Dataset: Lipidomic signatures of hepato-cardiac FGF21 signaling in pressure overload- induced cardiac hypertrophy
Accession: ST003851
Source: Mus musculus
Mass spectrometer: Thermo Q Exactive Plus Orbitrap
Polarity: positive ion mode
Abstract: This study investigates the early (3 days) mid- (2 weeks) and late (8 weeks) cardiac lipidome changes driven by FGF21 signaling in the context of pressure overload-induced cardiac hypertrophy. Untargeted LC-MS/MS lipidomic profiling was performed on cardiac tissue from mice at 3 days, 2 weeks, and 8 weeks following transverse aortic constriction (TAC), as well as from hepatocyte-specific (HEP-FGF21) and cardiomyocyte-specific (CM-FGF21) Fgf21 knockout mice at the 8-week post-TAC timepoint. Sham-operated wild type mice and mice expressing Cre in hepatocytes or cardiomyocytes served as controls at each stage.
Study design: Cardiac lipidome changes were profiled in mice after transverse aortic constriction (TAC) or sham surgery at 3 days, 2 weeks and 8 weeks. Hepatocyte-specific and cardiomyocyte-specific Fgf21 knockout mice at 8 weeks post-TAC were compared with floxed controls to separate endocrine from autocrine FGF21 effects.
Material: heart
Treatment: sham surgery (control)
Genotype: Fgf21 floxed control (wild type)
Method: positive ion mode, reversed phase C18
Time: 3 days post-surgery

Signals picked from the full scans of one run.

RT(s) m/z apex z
71 282.2785 9.0e5 1
71 574.3943 4.3e5 1
71 397.2943 3.5e5 -
71 484.3986 3.2e5 -
71 456.3678 2.8e5 -
71 636.3867 1.6e5 -
71 470.3833 1.3e5 -
71 384.3940 8.5e4 -
72 530.3680 4.8e5 -
72 412.3414 4.5e5 1
72 488.2746 2.2e5 -
72 375.3209 1.8e5 -
72 632.4357 1.3e5 1
72 500.3711 1.2e5 -
73 604.4052 1.8e6 1
73 370.2943 1.4e6 1
73 567.3635 8.6e5 2
73 562.4015 4.6e5 -
73 1133.7202 2.7e5 -
73 644.4937 1.9e5 -
73 440.3728 1.7e5 -
73 227.1272 1.3e5 -
73 588.4094 1.3e5 -
73 572.3701 9.2e4 -
73 324.2890 7.8e4 -
74 560.3782 1.4e6 1
74 284.3303 9.3e5 -
74 486.3428 3.8e5 -
74 600.4667 2.1e5 -
74 740.4699 1.9e5 -
76 543.3417 1.9e6 -
76 572.3932 1.5e6 -
76 580.3598 1.2e6 1
76 529.3259 1.0e6 1
76 534.2941 8.5e5 -
76 564.3133 4.3e5 -
76 184.0729 3.2e5 -
76 556.4407 3.2e5 -
76 580.2909 2.9e5 -
76 516.3312 2.8e5 -
76 442.3154 2.6e5 -
76 599.2611 2.3e5 -
76 478.3284 2.3e5 -
76 702.5348 1.7e5 -
76 516.3884 1.3e5 -
76 184.0708 1.2e5 -
76 514.3734 8.5e4 -
78 516.3519 1.0e6 1
78 302.3045 4.8e5 -
78 616.0491 3.7e5 -
78 512.4148 3.5e5 -
78 696.4433 2.7e5 -
78 923.5699 2.5e5 2
78 594.3755 2.3e5 -
78 616.7178 2.2e5 -
78 658.5092 1.8e5 -
78 708.4437 1.7e5 -
78 544.3831 1.6e5 -
78 620.3912 1.5e5 -
78 355.2882 1.2e5 -
78 462.5393 9.0e4 -
78 472.3629 8.9e4 -
80 402.3565 8.7e5 -
80 652.4180 5.6e5 -
80 544.3368 4.2e5 1
80 476.3728 2.8e5 -
80 548.3706 2.8e5 -
80 476.2745 1.7e5 -
80 705.7699 1.1e5 3
81 372.3465 4.0e5 -
81 472.3263 4.0e5 -
81 468.3887 3.8e5 -
81 614.4832 2.7e5 -
81 398.2899 2.0e5 -
81 500.3571 1.9e5 -
81 575.6204 1.7e5 2
81 622.3707 1.7e5 -
81 766.8244 1.3e5 3
81 542.4043 1.0e5 -
81 575.3701 1.0e5 -
81 446.3832 7.9e4 -
82 342.3360 1.7e6 1
82 608.3923 8.6e5 1
82 424.3634 3.7e5 1
82 570.4574 2.9e5 1
82 270.3150 2.9e5 -
82 575.8718 1.3e5 2
83 540.3658 4.4e5 -
83 336.3253 3.6e5 1
83 425.2668 2.7e5 -
83 403.2836 2.2e5 -
83 646.4075 1.9e5 1
83 399.3943 1.9e5 -
83 420.3108 1.2e5 -
84 480.3083 8.5e5 1
84 352.3206 5.2e5 1
84 470.3836 3.8e5 1
84 526.4310 2.9e5 1
84 439.4252 2.8e5 1
84 380.3365 2.0e5 -
